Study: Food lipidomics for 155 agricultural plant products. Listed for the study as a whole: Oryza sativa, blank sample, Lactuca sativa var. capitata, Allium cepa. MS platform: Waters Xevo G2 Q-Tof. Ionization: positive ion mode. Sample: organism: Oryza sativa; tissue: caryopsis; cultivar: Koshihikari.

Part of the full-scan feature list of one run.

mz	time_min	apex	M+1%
267.1635	0.05	8.6e2	-
267.1197	0.06	6.4e2	-
197.1486	0.06	8.9e2	-
155.0721	0.06	5.9e2	-
205.0874	0.07	1.1e3	-
165.0901	0.07	6.5e2	-
215.1321	0.07	7.6e2	-
188.9582	0.08	1.3e3	-
245.1434	0.08	7.2e2	-
239.1219	0.08	8.1e2	-
257.1433	0.08	6.6e2	-
187.0906	0.08	6.3e2	-
241.1434	0.09	9.5e2	-
199.0907	0.09	7.7e2	-
297.1706	0.09	6.3e2	-
141.0916	0.09	1.2e3	-
193.1466	0.09	6.7e2	-
235.1354	0.09	6.4e2	-
199.0996	0.10	1.1e3	-
229.1423	0.10	1.1e3	-
101.0611	0.10	7.4e2	-
190.9604	0.11	9.2e2	-
167.1051	0.11	1.1e3	-
318.1870	0.11	8.9e2	-
119.0903	0.11	7.3e2	-
195.0985	0.11	7.0e2	-
205.0806	0.11	6.2e2	-
290.1638	0.11	1.0e3	-
201.1135	0.12	1.1e3	-
245.1387	0.12	9.0e2	-
243.1230	0.12	6.2e2	-
288.1870	0.12	1.2e3	-
257.1399	0.12	6.6e2	-
190.9580	0.13	1.5e3	-
209.1177	0.13	1.2e3	-
227.1987	0.13	1.1e3	-
301.1653	0.13	7.9e2	-
223.1328	0.13	7.2e2	-
205.0918	0.13	7.1e2	-
229.1101	0.13	6.1e2	-
225.1101	0.13	9.7e2	-
197.1117	0.14	6.5e2	-
269.1411	0.14	9.0e2	-
391.2823	0.14	6.7e2	-
280.1628	0.14	6.1e2	-
279.1529	0.14	1.6e3	-
246.1664	0.14	1.4e3	-
251.1855	0.14	8.9e2	-
253.1456	0.14	8.1e2	-
111.0821	0.14	5.9e2	-
225.1508	0.15	8.8e2	-
153.0949	0.15	7.2e2	-
217.1147	0.15	6.1e2	-
197.1163	0.15	1.2e3	-
228.1964	0.16	1.2e3	-
243.1185	0.16	8.7e2	-
255.1229	0.16	7.1e2	-
197.1540	0.16	5.9e2	-
271.1545	0.17	8.5e2	-
155.0722	0.17	6.4e2	-
170.1259	0.17	1.1e3	-
267.1596	0.17	8.8e2	-
245.1365	0.17	8.9e2	-
223.1333	0.17	7.3e2	-
213.1149	0.18	1.1e3	-
246.1706	0.18	9.2e2	-
101.0640	0.18	6.4e2	-
251.1842	0.18	1.3e3	-
197.1202	0.19	9.3e2	-
243.1259	0.19	6.2e2	-
127.0724	0.19	6.1e2	-
199.0945	0.20	6.3e2	-
195.1390	0.20	1.3e3	-
225.1861	0.20	7.9e2	-
211.0974	0.20	9.4e2	-
245.1415	0.20	8.0e2	-
155.0726	0.21	1.0e3	-
193.1238	0.21	8.0e2	-
181.1207	0.21	6.5e2	-
205.0886	0.22	8.6e2	-
197.1590	0.23	6.5e2	-
267.1120	0.23	1.5e3	-
245.1350	0.23	1.1e3	-
213.1491	0.23	1.0e3	-
187.0975	0.23	6.6e2	-
181.0843	0.24	1.1e3	-
311.1410	0.24	1.1e3	-
325.1639	0.24	1.1e3	-
288.1808	0.24	1.1e3	-
253.1055	0.24	1.0e3	-
251.1828	0.24	9.7e2	-
271.1558	0.24	8.6e2	-
304.1740	0.24	8.0e2	-
193.1205	0.24	7.4e2	-
225.1895	0.24	7.0e2	-
170.0910	0.24	6.7e2	-
251.1616	0.24	6.3e2	-
155.1061	0.25	1.7e3	-
229.1431	0.25	1.6e3	-
251.1262	0.25	1.5e3	-
249.1101	0.25	1.4e3	-
269.1378	0.25	1.3e3	-
311.1494	0.25	1.2e3	-
227.2006	0.25	1.2e3	-
239.1289	0.25	1.2e3	-
250.1807	0.25	1.1e3	-
360.1470	0.25	9.2e2	-
281.1396	0.25	8.9e2	-
223.1343	0.25	8.5e2	-
255.1962	0.25	8.3e2	-
302.1593	0.25	7.9e2	-
179.1073	0.25	7.8e2	-
293.1349	0.25	7.6e2	-
293.1746	0.25	7.1e2	-
323.1445	0.25	7.1e2	-
257.1422	0.25	6.9e2	-
272.1492	0.25	6.7e2	-
217.1092	0.25	6.2e2	-
300.1866	0.25	5.9e2	-
104.1079	0.26	1.8e3	-
269.2472	0.26	1.7e3	-
185.1181	0.26	1.4e3	-
239.1594	0.26	1.2e3	-
133.0879	0.26	1.0e3	-
225.1508	0.26	9.2e2	-
237.1460	0.26	9.2e2	-
309.1287	0.26	6.7e2	-
318.1897	0.26	6.4e2	-
277.1404	0.26	6.0e2	-
167.1066	0.27	1.4e3	-
138.0560	0.27	1.4e3	-
195.1024	0.27	1.3e3	-
215.1246	0.27	1.1e3	-
107.0699	0.27	1.1e3	-
241.1433	0.27	1.1e3	-
201.1092	0.27	9.7e2	-
199.0975	0.27	8.9e2	-
223.0945	0.27	8.8e2	-
181.1235	0.27	8.2e2	-
199.1336	0.27	7.9e2	-
241.1071	0.27	7.3e2	-
285.1682	0.27	7.1e2	-
111.0817	0.27	6.2e2	-
211.0959	0.28	1.7e3	-
170.0830	0.28	1.3e3	-
117.0929	0.28	1.1e3	-
209.0779	0.28	9.6e2	-
271.1519	0.28	9.5e2	-
165.0928	0.28	6.4e2	-
159.0624	0.28	6.2e2	-
237.1859	0.28	6.0e2	-
141.0910	0.29	1.8e3	-
193.1442	0.29	1.8e3	-
203.0529	0.29	1.1e3	-
117.0886	0.29	9.3e2	-
205.0953	0.29	8.2e2	-
283.1727	0.29	7.1e2	-
114.0924	0.29	6.4e2	-
230.1394	0.30	6.0e2	-
183.1380	0.30	5.9e2	-
228.1973	0.31	1.2e3	-
197.1179	0.32	1.2e3	-
171.0686	0.32	8.4e2	-
243.1345	0.32	6.9e2	-
190.9587	0.32	1.1e3	-
229.1073	0.32	9.4e2	-
193.1478	0.33	1.4e3	-
185.0829	0.33	9.2e2	-
199.1362	0.33	8.7e2	-
283.1538	0.33	6.4e2	-
143.1077	0.33	6.1e2	-
229.1471	0.33	1.4e3	-
171.1020	0.33	1.3e3	-
167.1090	0.33	1.3e3	-
213.1108	0.33	1.3e3	-
260.1489	0.33	1.1e3	-
209.1562	0.33	6.9e2	-
213.1124	0.35	1.6e3	-
209.1521	0.35	7.5e2	-
220.1499	0.35	7.5e2	-
113.0608	0.35	7.2e2	-
109.1035	0.35	7.0e2	-
209.1173	0.35	1.3e3	-
151.1148	0.35	9.8e2	-
244.1540	0.35	8.3e2	-
101.0615	0.35	6.9e2	-
139.0544	0.35	6.4e2	-
115.0773	0.35	6.3e2	-
269.1727	0.35	6.0e2	-
188.9595	0.36	1.2e3	-
207.1567	0.36	9.7e2	-
213.1478	0.36	7.7e2	-
169.1259	0.36	7.3e2	-
173.1184	0.36	6.0e2	-
227.1658	0.36	1.2e3	-
251.1299	0.36	6.4e2	-
304.1767	0.36	6.4e2	-
153.0902	0.37	9.6e2	-
149.0212	0.37	1.6e3	-
223.1361	0.37	1.1e3	-
